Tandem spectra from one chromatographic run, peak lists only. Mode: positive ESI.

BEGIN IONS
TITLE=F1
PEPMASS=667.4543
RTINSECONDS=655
239.127 5
333.204 7
349.140 8
411.119 17
663.486 7
664.427 16
664.476 11
664.751 6
664.948 8
665.277 5
665.334 19
665.439 18
665.492 36
667.458 100
END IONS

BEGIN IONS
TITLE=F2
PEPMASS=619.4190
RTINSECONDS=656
87.043 13
89.061 43
137.056 13
173.134 14
241.199 14
307.150 24
561.288 15
562.294 14
616.427 21
616.474 14
617.309 17
617.440 27
617.495 31
619.417 100
END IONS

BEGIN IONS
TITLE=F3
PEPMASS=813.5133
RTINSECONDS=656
184.073 11
211.059 8
219.149 7
275.074 7
309.175 8
332.267 7
337.124 7
373.175 8
485.288 8
536.301 9
547.283 7
589.489 8
809.521 7
813.517 100
END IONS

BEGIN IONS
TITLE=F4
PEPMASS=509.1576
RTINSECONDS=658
140.986 7
204.955 8
228.227 7
229.087 8
251.068 35
266.109 6
269.076 12
281.081 100
282.085 11
283.263 9
299.087 18
433.283 7
507.261 10
507.367 28
END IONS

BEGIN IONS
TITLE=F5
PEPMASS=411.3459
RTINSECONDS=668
81.071 4
109.103 5
135.083 3
181.087 5
191.179 6
209.085 3
217.202 3
257.195 4
264.268 3
271.244 3
351.184 3
409.229 8
409.382 12
411.346 100
END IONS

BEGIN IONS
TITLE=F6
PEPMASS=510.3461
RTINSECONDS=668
188.104 9
191.104 10
209.079 14
243.063 8
251.070 49
281.080 100
299.086 37
299.118 13
363.182 8
373.196 10
469.335 8
507.361 27
508.370 34
510.344 76
END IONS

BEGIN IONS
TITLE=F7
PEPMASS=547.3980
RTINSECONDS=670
81.072 7
131.087 10
165.097 7
173.094 6
229.108 10
250.057 9
321.142 6
421.326 70
422.328 11
545.268 15
545.369 7
545.414 9
545.454 33
547.396 100
END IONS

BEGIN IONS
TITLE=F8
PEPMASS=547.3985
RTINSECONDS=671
77.018 12
97.063 13
229.088 14
259.099 18
371.943 13
421.323 28
422.327 15
463.233 16
513.388 12
529.379 16
545.259 13
545.397 15
545.454 55
547.395 100
END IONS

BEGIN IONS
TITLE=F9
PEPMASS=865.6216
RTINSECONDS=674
135.120 1
264.138 2
292.140 2
579.286 2
621.301 1
622.301 2
643.284 10
644.282 3
645.188 2
796.943 2
861.480 1
861.606 2
863.582 2
865.623 100
END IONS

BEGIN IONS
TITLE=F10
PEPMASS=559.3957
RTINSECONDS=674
81.071 3
95.085 3
179.080 3
224.134 3
279.150 5
308.123 3
309.236 4
311.257 8
427.211 3
539.406 3
544.399 3
545.458 8
557.438 42
559.399 100
END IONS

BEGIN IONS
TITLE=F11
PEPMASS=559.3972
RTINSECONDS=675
121.061 7
151.112 5
210.133 4
235.216 5
236.161 5
307.154 5
309.246 6
317.182 5
522.412 5
539.411 7
557.247 4
557.351 7
557.439 68
559.395 100
END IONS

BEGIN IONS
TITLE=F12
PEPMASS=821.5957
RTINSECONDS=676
89.059 2
141.130 1
184.073 3
472.253 2
481.367 2
483.343 3
485.370 5
486.365 2
567.301 2
817.552 2
818.596 1
819.152 2
819.587 2
821.597 100
END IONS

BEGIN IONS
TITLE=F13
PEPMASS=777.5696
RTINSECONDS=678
133.098 2
149.130 2
195.099 2
262.987 2
337.273 6
339.294 2
437.191 3
455.349 3
599.507 2
617.476 3
617.527 3
773.608 2
775.528 5
777.571 100
END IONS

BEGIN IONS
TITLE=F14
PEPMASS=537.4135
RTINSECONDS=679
79.055 9
281.077 100
299.091 17
299.169 8
312.311 8
356.067 8
399.225 11
408.207 9
494.869 8
495.302 25
496.302 9
535.290 9
535.507 8
537.409 84
END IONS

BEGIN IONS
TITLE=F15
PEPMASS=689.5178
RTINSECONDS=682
93.073 1
115.073 1
176.955 1
191.103 1
213.060 1
239.129 1
349.144 1
349.189 1
381.225 1
561.505 1
572.319 1
686.460 1
687.490 2
689.518 100
END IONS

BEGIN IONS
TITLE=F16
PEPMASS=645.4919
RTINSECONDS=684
108.085 1
229.083 1
233.178 1
277.187 1
313.272 1
327.698 1
335.147 1
335.184 2
336.191 1
391.209 1
643.230 1
643.291 12
643.485 1
645.494 100
END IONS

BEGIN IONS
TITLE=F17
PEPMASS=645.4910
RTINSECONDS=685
137.059 5
277.179 3
313.275 3
319.231 2
335.183 54
336.182 8
337.188 2
349.144 8
391.210 31
392.212 4
642.557 2
643.288 20
643.445 5
645.492 100
END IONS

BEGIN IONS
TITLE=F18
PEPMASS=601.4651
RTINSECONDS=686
81.033 1
123.043 1
125.058 2
243.172 1
345.238 1
483.176 3
498.209 3
571.230 1
599.160 1
599.264 96
599.430 2
599.498 1
601.465 100
END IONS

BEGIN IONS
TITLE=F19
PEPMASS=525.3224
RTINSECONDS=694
110.035 1
123.040 1
166.998 1
169.021 1
177.087 1
281.075 2
291.263 1
295.116 1
340.025 1
398.365 1
463.379 2
523.237 1
523.359 1
525.323 100
END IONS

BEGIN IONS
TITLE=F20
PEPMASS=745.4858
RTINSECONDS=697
127.042 2
149.000 2
306.283 2
309.238 3
493.277 15
494.279 2
568.533 4
599.507 3
742.502 3
743.003 3
743.380 2
743.501 3
743.576 2
745.487 100
END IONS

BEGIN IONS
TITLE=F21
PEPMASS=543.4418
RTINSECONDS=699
161.133 16
202.899 12
237.147 14
245.192 12
249.146 19
257.082 17
260.095 12
281.077 20
284.290 14
339.313 12
540.534 36
541.253 15
541.412 15
543.448 100
END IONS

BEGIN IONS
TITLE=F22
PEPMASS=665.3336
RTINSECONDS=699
444.240 9
445.201 8
473.233 13
485.238 9
503.241 28
538.516 9
549.287 35
559.272 83
560.272 25
587.259 24
619.293 44
620.296 25
663.473 21
665.334 100
END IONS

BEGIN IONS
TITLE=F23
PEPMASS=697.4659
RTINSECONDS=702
137.135 9
227.126 9
363.214 23
419.247 19
441.114 15
542.275 9
573.491 18
575.509 33
576.505 9
597.495 10
694.682 9
695.468 13
695.532 14
697.465 100
END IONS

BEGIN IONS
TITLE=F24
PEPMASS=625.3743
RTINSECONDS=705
119.086 15
120.090 3
331.224 3
369.199 3
447.214 3
475.284 3
497.418 3
606.588 4
622.031 9
622.320 6
623.041 3
623.331 12
623.423 6
625.376 100
END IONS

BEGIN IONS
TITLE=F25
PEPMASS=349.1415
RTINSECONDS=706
123.080 6
144.090 5
163.075 5
171.083 6
195.105 4
209.155 5
217.987 6
233.010 4
245.085 6
246.087 5
292.122 5
293.168 4
347.143 4
349.145 100
END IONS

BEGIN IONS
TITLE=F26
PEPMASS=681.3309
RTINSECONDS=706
369.149 17
460.232 18
503.245 84
504.248 23
534.505 16
549.286 22
550.279 14
593.280 37
677.547 20
678.474 15
679.312 14
679.493 28
679.524 22
681.329 100
END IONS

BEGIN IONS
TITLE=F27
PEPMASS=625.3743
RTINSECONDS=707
123.043 2
168.144 2
229.085 2
302.215 2
305.211 2
497.441 2
607.533 2
609.440 2
622.033 5
622.310 4
623.038 2
623.324 2
623.364 2
625.375 100
END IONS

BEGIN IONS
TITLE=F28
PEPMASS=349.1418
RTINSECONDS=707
97.063 4
140.976 4
163.073 5
165.094 4
193.084 5
245.076 4
291.156 5
301.056 6
330.159 4
331.272 5
347.141 4
347.190 10
347.254 9
349.143 100
END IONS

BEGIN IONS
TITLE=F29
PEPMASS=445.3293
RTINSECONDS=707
81.069 9
91.058 7
123.042 17
137.057 9
143.077 8
206.132 8
335.128 8
369.189 7
399.280 8
403.187 14
404.191 7
443.182 14
443.347 14
445.329 100
END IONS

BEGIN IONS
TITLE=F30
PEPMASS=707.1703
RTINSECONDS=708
223.064 3
283.053 2
324.988 2
355.065 3
356.066 2
360.028 2
371.104 5
372.101 3
373.102 4
445.320 3
703.554 2
705.498 3
705.558 2
707.171 100
END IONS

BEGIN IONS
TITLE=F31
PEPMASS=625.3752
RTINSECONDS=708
123.057 3
211.092 3
279.119 2
284.269 3
309.131 2
369.153 2
477.983 3
497.413 3
622.029 5
622.313 6
623.036 2
623.344 5
623.450 4
625.378 100
END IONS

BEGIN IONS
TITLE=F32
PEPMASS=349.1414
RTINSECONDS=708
75.044 4
98.070 4
107.085 4
115.053 4
177.087 5
185.068 5
191.034 5
214.089 4
234.110 4
275.115 4
291.114 5
347.180 4
347.224 5
349.144 100
END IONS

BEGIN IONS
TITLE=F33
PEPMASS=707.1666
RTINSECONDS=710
85.103 9
95.042 9
164.091 12
175.149 17
259.099 14
292.299 9
431.107 8
434.295 9
453.368 9
577.523 10
703.456 9
703.528 14
705.477 12
707.167 100
END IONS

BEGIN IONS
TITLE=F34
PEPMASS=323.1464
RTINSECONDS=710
183.083 16
213.055 26
239.067 28
241.051 36
243.064 13
259.098 21
271.096 28
281.081 100
283.090 19
285.113 22
294.076 22
297.112 22
311.126 25
323.146 52
END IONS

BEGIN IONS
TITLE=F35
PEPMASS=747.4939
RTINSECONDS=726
148.996 49
167.009 7
467.258 14
493.273 10
599.510 9
600.501 8
619.467 9
620.478 12
621.486 11
622.477 7
745.416 7
745.484 100
745.580 7
747.499 81
END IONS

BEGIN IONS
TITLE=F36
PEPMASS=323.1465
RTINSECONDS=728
225.087 13
229.049 9
239.070 17
253.088 9
255.068 17
256.080 9
281.081 100
282.084 25
297.113 11
299.095 19
311.121 18
321.149 22
321.243 11
323.150 71
END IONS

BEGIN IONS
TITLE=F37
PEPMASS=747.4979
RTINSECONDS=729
119.085 2
121.102 2
148.997 22
439.227 2
467.258 2
493.276 7
495.290 7
496.302 2
619.459 6
620.477 3
621.478 2
622.483 2
745.479 44
747.500 100
END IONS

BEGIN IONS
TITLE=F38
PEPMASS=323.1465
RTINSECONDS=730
155.088 15
213.052 19
237.108 9
239.069 29
241.051 11
255.065 23
271.094 23
281.080 89
282.079 21
297.111 17
299.088 11
311.127 9
321.139 15
323.146 100
END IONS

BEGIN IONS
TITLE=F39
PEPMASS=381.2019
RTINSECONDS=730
121.061 15
123.041 8
135.119 6
139.078 6
179.068 8
187.037 6
193.085 9
201.099 7
215.073 8
253.104 7
257.083 23
271.095 16
313.145 100
379.176 13
END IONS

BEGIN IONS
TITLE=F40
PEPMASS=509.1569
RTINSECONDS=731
81.069 18
149.137 13
169.040 14
251.073 48
251.123 16
256.261 34
269.075 15
281.082 100
282.080 26
283.266 18
299.090 24
465.372 15
507.293 13
507.405 24
END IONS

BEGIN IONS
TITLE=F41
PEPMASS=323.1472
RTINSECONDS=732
183.078 13
185.059 13
211.073 23
239.073 23
241.049 44
253.086 20
255.067 16
259.099 21
271.096 40
281.080 70
285.112 18
297.112 43
299.087 33
323.147 100
END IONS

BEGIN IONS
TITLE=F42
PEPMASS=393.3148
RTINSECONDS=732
95.087 17
106.019 18
106.964 20
111.124 21
193.826 19
229.074 21
238.076 18
268.183 29
274.822 20
305.140 18
333.126 23
391.178 21
391.209 21
393.310 100
END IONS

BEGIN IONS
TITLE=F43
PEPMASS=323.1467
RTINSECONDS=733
153.052 10
183.080 15
189.055 10
239.070 24
241.050 24
255.066 12
265.107 10
269.119 12
271.099 15
281.075 59
285.113 12
297.114 19
311.127 14
323.149 100
END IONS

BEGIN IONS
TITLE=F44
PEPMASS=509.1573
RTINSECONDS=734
81.075 9
251.068 66
256.264 21
281.084 100
282.085 17
283.261 10
299.082 11
299.097 11
363.193 10
464.170 12
468.828 11
505.216 10
507.256 10
507.391 32
END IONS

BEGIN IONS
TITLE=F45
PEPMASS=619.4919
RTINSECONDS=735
123.042 10
153.055 14
385.175 15
389.270 10
433.228 10
438.698 10
468.824 12
616.452 10
616.543 13
616.587 44
617.312 11
617.482 44
617.589 12
619.492 100
END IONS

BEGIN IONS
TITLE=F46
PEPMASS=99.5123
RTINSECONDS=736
88.004 45
89.001 79
93.998 10
96.975 14
97.008 100
98.005 31
END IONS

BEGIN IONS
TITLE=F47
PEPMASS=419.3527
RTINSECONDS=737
81.069 20
97.064 17
125.059 19
137.056 18
138.105 17
153.054 100
161.058 17
179.068 17
187.039 21
192.116 18
209.164 18
404.328 18
417.365 24
419.347 56
END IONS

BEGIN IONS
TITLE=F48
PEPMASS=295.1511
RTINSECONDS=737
121.101 12
125.093 14
131.997 12
153.054 13
158.963 15
163.071 12
184.051 14
195.100 12
221.085 13
221.141 12
224.077 12
231.169 12
237.117 12
295.152 100
END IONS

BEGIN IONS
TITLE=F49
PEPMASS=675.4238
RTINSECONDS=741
169.046 5
239.096 7
249.147 6
349.150 6
350.148 7
546.480 5
549.489 47
550.504 21
657.518 5
672.385 10
672.515 6
673.346 6
673.506 18
675.426 100
END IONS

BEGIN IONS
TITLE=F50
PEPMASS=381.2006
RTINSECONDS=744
166.060 5
177.091 5
179.107 6
193.083 10
195.104 6
209.073 10
215.069 6
237.117 7
257.079 23
267.169 6
271.098 19
313.145 100
314.149 29
381.201 25
END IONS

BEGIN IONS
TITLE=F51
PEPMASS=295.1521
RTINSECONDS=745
121.099 9
135.044 9
154.136 9
177.087 11
178.097 9
179.074 11
207.099 9
223.071 10
235.131 9
236.175 12
254.282 9
293.172 14
293.278 9
295.154 100
END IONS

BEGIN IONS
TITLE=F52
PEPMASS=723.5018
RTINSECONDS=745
81.069 15
95.086 13
335.257 11
371.255 14
469.366 85
470.368 16
597.489 100
598.489 71
599.505 69
600.506 23
705.507 16
720.497 16
720.993 13
721.483 34
END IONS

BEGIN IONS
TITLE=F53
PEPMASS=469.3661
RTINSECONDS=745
121.061 5
121.100 8
125.022 6
153.092 9
195.107 8
237.065 7
267.119 8
349.166 6
355.104 6
431.424 6
467.175 10
467.224 6
467.391 8
469.367 100
END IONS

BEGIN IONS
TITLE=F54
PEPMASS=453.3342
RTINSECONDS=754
135.107 3
155.108 3
187.036 71
188.042 6
197.077 3
205.047 7
209.044 3
227.068 3
259.102 4
327.155 3
451.203 4
451.243 6
451.375 3
453.334 100
END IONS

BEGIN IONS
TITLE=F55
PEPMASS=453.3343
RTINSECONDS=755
123.043 1
137.061 1
187.037 46
188.039 8
205.045 2
209.084 3
259.081 1
267.119 1
323.144 1
436.418 1
451.219 1
451.267 1
451.313 1
453.334 100
END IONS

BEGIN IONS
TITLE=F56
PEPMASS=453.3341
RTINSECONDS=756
123.041 1
137.060 1
153.050 1
163.072 1
187.037 49
188.040 5
197.077 1
205.045 1
237.105 1
265.106 1
451.198 1
451.232 2
451.266 1
453.335 100
END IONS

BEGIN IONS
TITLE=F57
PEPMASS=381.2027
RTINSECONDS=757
123.042 15
187.038 24
203.034 12
215.033 14
215.067 11
223.096 19
245.089 16
257.082 49
313.145 100
314.143 24
325.151 13
340.361 14
379.174 28
379.301 11
END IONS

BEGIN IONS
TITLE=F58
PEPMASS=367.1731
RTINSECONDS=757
107.006 13
119.085 14
137.053 14
141.127 13
179.065 18
193.084 16
215.099 14
237.110 43
251.138 13
279.128 17
295.703 13
365.155 24
365.195 45
367.170 100
END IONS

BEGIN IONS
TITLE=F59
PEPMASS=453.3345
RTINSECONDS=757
123.040 3
186.987 1
187.038 62
188.042 6
205.045 3
209.081 3
212.051 1
265.110 1
267.124 1
391.296 1
451.187 1
451.234 1
451.295 2
453.335 100
END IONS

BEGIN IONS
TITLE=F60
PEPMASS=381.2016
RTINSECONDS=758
123.040 10
137.059 12
158.072 7
159.047 7
179.072 7
195.096 7
203.031 9
243.100 15
257.083 40
271.096 18
313.143 100
314.150 16
379.185 15
381.197 35
END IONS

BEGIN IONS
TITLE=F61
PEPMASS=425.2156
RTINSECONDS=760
95.085 16
123.041 25
137.095 14
163.111 34
165.089 100
177.092 18
179.066 15
191.109 38
236.147 14
237.108 19
275.199 15
293.147 20
423.197 43
425.213 59
END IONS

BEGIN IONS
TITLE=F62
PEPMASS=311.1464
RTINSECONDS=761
137.056 20
169.158 12
179.079 10
207.104 14
211.077 13
213.051 13
215.034 15
237.109 18
242.094 11
251.067 12
257.074 11
296.166 11
309.130 16
311.150 100
END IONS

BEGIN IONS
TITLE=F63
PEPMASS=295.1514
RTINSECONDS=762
99.045 12
109.103 17
111.112 12
123.049 23
179.067 28
221.120 10
235.127 21
237.114 50
238.111 20
242.965 11
266.997 11
290.887 13
293.175 12
295.155 100
END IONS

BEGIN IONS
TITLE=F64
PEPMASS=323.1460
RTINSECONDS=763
185.059 8
227.071 10
235.128 13
239.069 15
241.050 14
255.058 8
271.100 9
281.081 41
282.082 13
285.111 6
297.111 15
311.130 8
321.133 15
323.146 100
END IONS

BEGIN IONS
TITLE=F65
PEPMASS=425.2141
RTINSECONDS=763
123.042 23
125.022 16
137.054 17
163.115 23
165.092 100
177.090 36
191.105 25
195.098 19
205.122 40
219.136 19
303.232 15
423.199 45
423.230 39
425.214 65
END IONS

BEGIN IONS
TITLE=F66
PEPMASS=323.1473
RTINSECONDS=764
217.050 12
235.134 10
239.070 30
241.049 21
255.063 15
271.100 28
279.905 10
281.078 45
282.081 18
285.106 14
297.115 23
321.132 10
321.171 13
323.147 100
END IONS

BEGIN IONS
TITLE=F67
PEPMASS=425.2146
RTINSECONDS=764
97.104 15
123.040 17
163.111 35
165.092 100
173.095 22
190.097 11
191.106 12
223.088 14
275.198 11
295.150 12
367.212 12
423.197 47
423.240 30
425.212 54
END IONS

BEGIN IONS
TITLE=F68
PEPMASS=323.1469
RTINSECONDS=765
199.040 10
211.077 12
227.070 11
239.070 14
243.098 9
255.065 19
261.894 11
265.105 15
271.098 14
281.077 40
285.110 14
299.086 16
321.206 16
323.149 100
END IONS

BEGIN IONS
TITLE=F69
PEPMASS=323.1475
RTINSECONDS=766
137.056 17
185.061 19
203.037 17
233.897 19
239.074 23
253.087 18
255.068 19
263.127 25
270.094 18
271.094 18
281.080 31
297.115 46
321.160 30
323.150 100
END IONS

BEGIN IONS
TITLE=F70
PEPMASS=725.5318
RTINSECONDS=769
148.997 14
371.254 7
427.284 6
597.492 14
598.491 6
599.502 6
600.507 5
601.522 4
707.520 27
708.524 14
709.524 3
722.477 6
723.495 39
725.535 100
END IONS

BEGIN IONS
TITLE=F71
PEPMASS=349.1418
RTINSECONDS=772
97.063 4
180.144 4
193.084 5
211.090 3
227.128 4
228.081 5
249.913 4
253.104 4
263.963 4
279.148 3
293.129 6
328.034 4
347.194 7
349.145 100
END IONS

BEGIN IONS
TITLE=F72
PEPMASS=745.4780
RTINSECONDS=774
123.043 12
123.116 13
148.997 32
170.978 18
193.081 16
272.199 12
489.237 10
599.495 11
619.475 13
743.462 36
743.556 10
743.592 12
743.621 11
745.474 100
END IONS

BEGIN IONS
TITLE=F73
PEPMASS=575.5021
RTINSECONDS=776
95.083 21
121.062 27
137.058 16
181.085 25
201.047 18
244.188 15
345.240 24
349.142 71
369.142 14
572.491 19
573.289 26
573.380 18
573.494 65
575.497 100
END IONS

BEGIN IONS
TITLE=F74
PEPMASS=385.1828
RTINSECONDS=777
80.946 14
121.062 21
121.098 14
123.043 18
137.055 14
163.072 21
181.083 24
197.081 22
255.118 39
327.163 35
383.170 32
383.202 46
383.318 14
385.185 100
END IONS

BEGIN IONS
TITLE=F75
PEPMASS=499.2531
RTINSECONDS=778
123.045 33
124.045 16
137.060 29
180.073 25
195.100 25
197.079 40
255.127 20
269.137 19
287.077 21
309.137 16
367.172 23
497.240 60
497.437 22
499.255 100
END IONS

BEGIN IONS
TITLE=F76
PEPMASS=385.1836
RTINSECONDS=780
137.058 21
153.054 20
181.085 18
183.071 15
197.080 17
203.066 16
225.046 19
228.094 14
255.122 37
256.132 18
328.102 14
383.170 32
383.201 44
385.184 100
END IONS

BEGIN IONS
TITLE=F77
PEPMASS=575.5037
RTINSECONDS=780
121.100 14
216.075 14
228.080 21
253.105 13
263.235 15
271.125 12
335.142 13
345.238 34
349.135 24
377.160 12
532.986 13
573.295 27
573.490 71
575.507 100
END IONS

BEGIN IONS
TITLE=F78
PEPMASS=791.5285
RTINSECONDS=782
109.104 10
137.132 11
197.077 12
507.293 13
535.288 19
575.471 18
667.537 11
704.960 11
787.591 17
788.373 12
788.901 10
789.475 12
789.588 27
791.531 100
END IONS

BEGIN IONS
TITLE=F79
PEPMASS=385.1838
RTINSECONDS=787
93.030 20
123.042 21
137.056 22
179.069 18
181.081 35
191.108 12
237.114 15
247.106 13
253.115 13
255.119 31
295.156 18
383.180 58
383.226 23
385.183 100
END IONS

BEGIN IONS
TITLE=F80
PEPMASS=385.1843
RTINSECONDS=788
97.108 19
123.042 42
137.053 31
138.059 24
181.086 17
209.065 26
212.100 19
237.110 23
255.126 56
309.135 33
383.164 36
383.202 45
383.243 26
385.188 100
END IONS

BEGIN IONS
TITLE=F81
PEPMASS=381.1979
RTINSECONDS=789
163.080 20
179.104 14
203.036 21
215.034 13
227.114 17
229.088 22
256.072 18
258.086 22
271.095 23
313.143 100
315.149 19
319.171 14
379.175 40
379.216 38
END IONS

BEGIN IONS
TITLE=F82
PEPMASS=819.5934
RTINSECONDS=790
179.069 10
187.029 13
267.123 10
304.271 11
381.158 9
397.193 9
655.547 90
656.550 36
657.543 18
816.520 12
817.456 12
817.555 11
817.634 40
819.586 100
END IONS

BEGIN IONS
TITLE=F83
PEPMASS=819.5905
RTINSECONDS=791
124.089 7
187.037 27
211.097 6
355.075 9
416.036 7
591.502 14
655.542 57
656.548 49
657.560 7
817.416 6
817.515 19
817.578 8
817.646 10
819.588 100
END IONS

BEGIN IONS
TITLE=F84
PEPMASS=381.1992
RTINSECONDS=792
123.040 9
179.814 7
181.068 8
197.078 9
209.074 14
229.094 7
253.102 9
257.081 14
258.088 12
271.095 14
313.145 100
314.142 12
379.178 23
379.236 17
END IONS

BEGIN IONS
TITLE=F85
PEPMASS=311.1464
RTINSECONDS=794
123.041 40
141.047 11
163.963 14
181.085 30
182.088 16
186.981 15
192.974 12
228.069 14
238.110 18
243.070 25
245.079 12
257.077 22
309.134 69
311.150 100
END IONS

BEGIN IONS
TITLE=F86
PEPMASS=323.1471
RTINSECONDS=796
183.082 9
213.054 10
239.071 12
241.045 15
253.092 8
255.071 14
271.099 19
281.079 43
282.082 15
285.110 9
297.112 19
299.090 18
321.155 12
323.148 100
END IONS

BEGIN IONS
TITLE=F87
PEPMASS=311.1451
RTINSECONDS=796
127.105 9
181.082 23
193.081 9
195.101 13
237.116 21
243.066 38
249.111 10
253.144 12
255.126 9
257.078 22
309.133 30
309.171 11
309.196 12
311.148 100
END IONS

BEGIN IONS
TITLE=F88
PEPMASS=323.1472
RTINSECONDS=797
199.079 18
213.052 16
229.048 14
239.072 38
241.050 21
241.085 12
255.065 23
281.081 31
285.109 17
294.075 19
321.149 16
321.167 20
321.209 14
323.147 100
END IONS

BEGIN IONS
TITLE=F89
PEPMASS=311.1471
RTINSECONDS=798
123.040 25
135.119 18
164.081 14
181.084 28
209.082 15
215.035 24
216.995 16
243.068 29
251.126 19
253.140 18
269.076 14
291.181 15
309.126 45
311.144 100
END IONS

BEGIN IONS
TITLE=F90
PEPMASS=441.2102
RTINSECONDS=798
123.043 37
137.058 20
181.082 64
191.104 22
209.081 24
211.093 18
237.109 36
255.121 20
290.150 14
311.151 15
381.220 19
439.181 31
439.228 46
441.204 100
END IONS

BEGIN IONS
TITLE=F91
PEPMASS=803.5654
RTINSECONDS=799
197.081 7
209.081 9
237.108 9
265.105 5
311.174 5
417.194 6
436.245 5
482.254 7
523.323 20
567.681 5
800.354 6
801.430 7
801.586 7
803.558 100
END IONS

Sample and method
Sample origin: Citrus sinensis
MS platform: maXis 4G
Preparation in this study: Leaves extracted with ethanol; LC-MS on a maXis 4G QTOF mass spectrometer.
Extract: ethanol
Method: maXis 4G LC-MS
Material: leaf
Dataset: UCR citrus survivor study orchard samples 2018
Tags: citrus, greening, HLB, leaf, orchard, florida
